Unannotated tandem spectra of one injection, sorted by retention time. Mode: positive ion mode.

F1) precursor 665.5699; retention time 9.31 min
m/z,intensità
408.3298,1.5
420.3199,1.7
661.5314,1.5
662.5460,6.4
663.4674,17.1
663.5424,8.0
665.5685,100.0

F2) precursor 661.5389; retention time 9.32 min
m/z,intensità
283.2675,4.3
419.3139,17.8
420.3245,4.7
661.5396,100.0

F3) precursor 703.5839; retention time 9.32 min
m/z,intensità
379.2874,10.3
461.3645,11.1
462.3561,6.4
505.4235,11.6
519.4351,5.3
547.4677,7.4
701.5675,37.3
703.5859,100.0

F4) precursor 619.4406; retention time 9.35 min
m/z,intensità
475.9901,7.9
540.0120,17.9
616.5621,6.8
619.4385,100.0

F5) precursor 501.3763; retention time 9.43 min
m/z,intensità
237.1130,8.7
499.3828,5.4
501.3747,100.0

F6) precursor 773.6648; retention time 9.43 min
m/z,intensità
773.6636,100.0

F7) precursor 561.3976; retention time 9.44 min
m/z,intensità
310.3076,6.7
559.3858,7.1
559.4438,4.4
561.3987,100.0

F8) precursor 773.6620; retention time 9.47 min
m/z,intensità
255.1274,2.0
533.3905,1.8
731.6143,2.5
739.5900,1.9
773.6599,100.0

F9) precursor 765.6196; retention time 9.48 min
m/z,intensità
523.3962,5.2
762.6039,3.3
763.6069,3.1
765.6207,100.0

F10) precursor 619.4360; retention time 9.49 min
m/z,intensità
366.3659,3.1
374.3367,4.2
393.9702,2.8
539.9995,9.6
558.0071,3.3
616.5614,36.6
617.5695,16.4
619.4383,100.0

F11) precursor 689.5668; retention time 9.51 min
m/z,intensità
269.1393,2.0
447.3448,4.3
461.3681,2.5
505.4192,2.7
687.5499,13.6
689.5662,100.0

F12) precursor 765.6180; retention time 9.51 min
m/z,intensità
509.3882,3.9
523.3915,12.1
762.5944,6.1
763.6037,11.1
765.6243,100.0

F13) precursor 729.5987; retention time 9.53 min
m/z,intensità
195.0938,2.4
369.1885,2.7
487.3777,16.7
488.3753,3.8
545.4545,20.7
546.4571,6.4
729.5986,100.0

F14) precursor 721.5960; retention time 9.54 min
m/z,intensità
263.1625,2.5
439.1946,2.2
479.3702,16.3
551.3268,2.2
718.6025,4.7
719.3642,2.7
719.5872,4.3
721.5922,100.0

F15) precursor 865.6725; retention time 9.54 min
m/z,intensità
623.3873,1.3
623.4489,16.1
624.4471,8.6
625.4564,1.4
865.6702,100.0

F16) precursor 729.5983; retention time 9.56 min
m/z,intensità
181.0793,2.2
255.1203,2.3
303.2305,2.3
384.2061,2.3
473.3574,6.2
487.3752,18.8
488.3789,8.4
545.4526,14.3
546.4662,6.9
559.4656,4.5
729.5979,100.0

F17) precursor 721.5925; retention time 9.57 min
m/z,intensità
226.2177,1.8
329.1525,1.8
465.3547,4.2
479.3672,11.0
480.3737,3.4
718.6022,7.0
719.5812,4.4
721.5927,100.0

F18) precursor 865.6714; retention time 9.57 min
m/z,intensità
623.4487,22.8
624.4498,8.1
625.4625,2.7
865.6697,100.0

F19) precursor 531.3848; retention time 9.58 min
m/z,intensità
279.1609,2.2
529.3629,2.4
531.3863,100.0

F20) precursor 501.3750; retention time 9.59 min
m/z,intensità
237.1103,5.8
499.2479,4.8
501.3757,100.0

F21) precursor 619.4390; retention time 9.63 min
m/z,intensità
374.3450,3.5
540.0041,7.3
616.5594,8.5
617.4337,5.1
617.5671,4.1
619.4371,100.0

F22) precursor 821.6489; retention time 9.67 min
m/z,intensità
579.4260,20.6
580.4262,8.4
581.4305,2.4
821.6461,100.0

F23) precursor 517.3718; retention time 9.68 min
m/z,intensità
181.0837,7.6
515.3508,5.4
515.3869,8.3
517.3711,100.0

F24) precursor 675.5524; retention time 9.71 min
m/z,intensità
419.3113,5.0
433.3323,7.6
434.3294,7.4
435.3380,7.4
449.3500,6.0
675.5557,100.0

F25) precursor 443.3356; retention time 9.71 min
m/z,intensità
443.2804,5.2
443.3339,100.0

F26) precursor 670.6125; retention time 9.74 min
m/z,intensità
264.2343,5.0
428.3910,100.0
429.3925,32.3
430.3965,8.3
433.3285,5.0

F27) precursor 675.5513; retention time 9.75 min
m/z,intensità
429.3947,6.0
433.3284,15.6
463.3794,4.6
675.5541,100.0

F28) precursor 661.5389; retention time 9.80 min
m/z,intensità
491.4123,9.9
661.5365,100.0

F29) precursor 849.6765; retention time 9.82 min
m/z,intensità
849.4438,4.3
849.6802,100.0

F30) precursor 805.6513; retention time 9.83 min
m/z,intensità
805.6507,100.0

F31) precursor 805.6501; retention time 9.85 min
m/z,intensità
805.6508,100.0

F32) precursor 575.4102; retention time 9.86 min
m/z,intensità
573.3917,3.3
575.4100,100.0

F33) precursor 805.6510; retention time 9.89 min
m/z,intensità
805.6515,100.0

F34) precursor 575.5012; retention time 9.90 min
m/z,intensità
251.1201,7.8
310.3067,9.5
573.4084,13.1
573.4907,7.8
575.5016,100.0

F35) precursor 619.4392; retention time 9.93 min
m/z,intensità
282.2783,3.3
352.3564,23.8
380.3890,3.5
540.0042,8.5
558.0046,3.1
616.5356,41.4
617.4283,4.2
617.5403,9.0
619.4371,100.0

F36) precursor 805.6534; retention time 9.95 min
m/z,intensità
805.6529,100.0

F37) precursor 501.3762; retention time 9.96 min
m/z,intensità
237.1161,4.9
501.3755,100.0

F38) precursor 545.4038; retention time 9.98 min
m/z,intensità
544.4930,5.1
545.4006,100.0

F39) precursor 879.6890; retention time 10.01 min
m/z,intensità
637.4655,19.7
638.4659,6.5
639.4779,3.1
879.6908,100.0

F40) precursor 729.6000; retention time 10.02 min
m/z,intensità
181.0808,3.5
193.0809,4.7
237.1121,4.0
503.4073,7.8
517.4360,3.4
726.6757,6.7
727.5955,4.8
729.6002,100.0

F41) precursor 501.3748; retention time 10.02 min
m/z,intensità
305.1624,3.9
499.3885,5.2
501.3735,100.0

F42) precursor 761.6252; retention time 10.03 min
m/z,intensità
758.6351,2.1
759.5615,4.2
759.6486,39.2
761.6257,100.0

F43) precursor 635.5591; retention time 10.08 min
m/z,intensità
195.1015,3.3
198.1880,3.2
223.0971,4.7
279.1242,3.2
327.2246,4.0
329.1586,5.1
351.1758,3.3
392.3905,59.9
393.3905,12.7
405.2295,3.4
633.4546,61.3
635.5576,100.0

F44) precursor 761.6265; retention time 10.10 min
m/z,intensità
181.0835,0.9
193.0853,0.7
575.5006,1.6
758.6328,0.8
759.6487,25.6
761.6274,100.0

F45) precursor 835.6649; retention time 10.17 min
m/z,intensità
593.4451,24.6
594.4390,7.3
595.4415,2.5
832.4145,3.0
835.6647,100.0

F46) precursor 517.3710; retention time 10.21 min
m/z,intensità
197.0762,3.9
515.3305,5.1
515.3708,10.3
517.3720,100.0

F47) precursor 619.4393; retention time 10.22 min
m/z,intensità
181.0840,5.0
475.9925,4.9
540.0085,12.9
616.5620,5.3
619.4374,100.0

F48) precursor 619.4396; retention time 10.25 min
m/z,intensità
475.9958,4.3
477.9915,4.2
540.0067,8.1
616.5640,11.9
617.4238,4.1
617.4861,4.1
617.5612,3.4
619.4407,100.0

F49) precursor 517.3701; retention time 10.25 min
m/z,intensità
515.3581,9.0
515.3982,3.9
517.3722,100.0

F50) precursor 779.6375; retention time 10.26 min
m/z,intensità
779.6385,100.0

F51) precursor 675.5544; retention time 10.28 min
m/z,intensità
491.4065,4.6
604.5352,1.8
675.5538,100.0

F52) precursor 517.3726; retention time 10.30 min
m/z,intensità
515.3517,11.1
515.4044,5.3
517.3705,100.0

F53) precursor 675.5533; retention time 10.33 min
m/z,intensità
491.4060,4.9
675.5533,100.0

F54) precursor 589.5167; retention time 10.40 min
m/z,intensità
587.4020,9.3
589.5170,100.0

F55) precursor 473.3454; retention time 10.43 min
m/z,intensità
473.3468,100.0

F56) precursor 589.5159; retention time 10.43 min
m/z,intensità
587.5582,7.4
589.5182,100.0

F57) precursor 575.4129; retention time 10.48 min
m/z,intensità
221.1148,2.4
223.0931,3.0
307.1541,2.5
319.1862,2.4
573.2991,3.0
573.3913,4.0
575.4115,100.0

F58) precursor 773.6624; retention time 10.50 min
m/z,intensità
253.1398,3.4
311.1403,3.4
449.3604,7.1
531.4490,3.5
545.4540,11.8
559.4674,4.3
771.6461,5.5
773.6599,100.0

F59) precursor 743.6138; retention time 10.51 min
m/z,intensità
489.3984,5.8
503.4059,5.3
517.4246,17.3
740.6990,6.5
741.3642,6.4
741.4503,5.6
741.6810,6.1
743.6195,100.0

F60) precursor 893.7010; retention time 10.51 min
m/z,intensità
651.4807,10.6
652.4774,3.4
893.7065,100.0

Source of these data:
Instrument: maXis
Preparation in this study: Chemically synthesized acyl ester mixtures; LC-MS/MS on Bruker maXis HD Q-ToF, Kinetex polar C18 column, water/acetonitrile with 0.1% formic acid gradient, positive mode.
Method: LC-MS/MS, maXis Q-ToF, positive mode
Material: synthetic acyl ester mixture with fatty acid C15:0
Run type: standard
Project: Synthetic mixtures of acyl esters
